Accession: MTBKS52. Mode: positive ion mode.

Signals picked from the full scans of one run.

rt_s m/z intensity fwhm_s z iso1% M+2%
1000 575.532 6.9e1 4 - - -
1000 532.491 5.4e1 3 - - -
1000 691.694 5.2e1 5 - - -
1000 509.489 4.1e1 5 - - -
1000 581.583 9.0e1 3 - - -
1000 635.623 8.9e1 6 - - -
1000 279.161 5.8e1 3 - - -
1000 167.039 5.2e1 4 - - -
1000 708.748 5.1e1 7 - - -
1000 355.299 2.5e1 5 - - -
1001 617.576 8.9e1 11 - - -
1001 579.577 8.6e1 3 - - -
1001 522.503 8.5e1 6 - - -
1001 469.937 4.0e1 4 - - -
1001 731.706 2.5e1 4 - - -
1001 675.653 8.3e1 5 - - -
1001 783.591 6.7e1 3 - - -
1002 589.544 6.8e1 4 - - -
1002 615.554 5.9e1 6 - - -
1002 115.090 5.7e1 9 - - -
1002 546.496 5.7e1 4 - - -
1002 685.643 4.9e1 3 - - -
1002 498.917 4.4e1 6 - - -
1002 726.690 4.2e1 7 - - -
1002 619.588 9.7e1 6 - - -
1002 621.613 9.6e1 3 - - -
1002 577.541 8.2e1 4 - - -
1002 700.675 7.9e1 7 - - -
1002 654.609 6.9e1 4 - - -
1002 640.587 4.6e1 5 - - -
1003 704.700 8.3e1 7 - - -
1003 614.569 8.0e1 2 - - -
1003 482.455 4.7e1 5 - - -
1003 487.369 4.5e1 4 - - -
1003 535.498 6.5e1 7 - - -
1003 362.937 6.5e1 8 - - -
1003 643.604 6.2e1 7 - - -
1003 702.827 3.2e1 5 - - -
1003 186.160 2.3e1 4 - - -
1004 581.590 9.1e1 5 - - -
1004 406.342 6.9e1 3 - - -
1004 265.965 6.7e1 3 - - -
1004 547.509 5.7e1 3 - - -
1004 574.537 8.4e1 5 - - -
1004 553.546 7.9e1 6 - - -
1004 537.527 6.4e1 6 - - -
1004 561.509 6.1e1 11 - - -
1004 566.888 4.6e1 10 - - -
1004 470.454 2.3e1 5 - - -
1005 579.562 9.6e1 5 - - -
1005 595.599 9.2e1 4 - - -
1005 565.548 8.6e1 9 - - -
1005 551.539 7.6e1 7 - - -
1005 686.656 6.8e1 9 - - -
1005 694.690 6.6e1 4 - - -
1005 102.089 2.8e1 4 - - -
1005 666.686 9.0e1 3 - - -
1005 570.589 6.6e1 4 - - -
1005 756.724 3.0e1 5 - - -
1005 906.819 1.9e1 5 - - -
1006 737.710 3.7e1 6 - - -
1006 147.940 2.4e1 8 - - -
1006 534.511 9.1e1 7 - - -
1006 563.537 7.9e1 3 - - -
1006 611.639 6.0e1 5 - - -
1006 555.582 4.2e1 5 - - -
1006 764.735 3.1e1 4 - - -
1006 456.457 2.1e1 6 - - -
1007 587.543 6.6e1 5 - - -
1007 698.665 6.4e1 5 - - -
1007 655.595 5.0e1 5 - - -
1007 543.446 3.3e1 4 - - -
1007 522.500 9.5e1 7 - - -
1007 635.621 9.2e1 5 - - -
1007 540.547 9.1e1 7 - - -
1007 535.505 5.3e1 2 - - -
1008 675.665 7.6e1 3 - - -
1008 577.556 7.5e1 6 - - -
1008 553.542 6.1e1 3 - - -
1008 158.968 9.8e1 19 - - -
1008 537.517 6.8e1 7 - - -
1008 746.688 3.3e1 4 - - -
1009 628.574 7.6e1 6 - - -
1009 671.620 6.4e1 4 - - -
1009 498.911 4.4e1 5 - - -
1009 684.637 6.6e1 5 - - -
1009 547.503 5.8e1 4 - - -
1009 711.671 3.5e1 3 - - -
1010 591.570 9.0e1 7 - - -
1010 338.347 3.1e1 4 - - -
1010 685.460 2.9e1 5 - - -
1010 1301.276 2.3e1 4 - - -
1010 692.692 9.3e1 6 1 62 -
1010 700.666 8.1e1 6 - - -
1010 536.168 7.5e1 3 - - -
1010 406.335 6.5e1 7 - - -
1010 512.534 6.5e1 4 - - -
1011 265.972 8.7e1 8 - - -
1011 642.589 7.5e1 2 - - -
1011 514.530 4.2e1 8 - - -
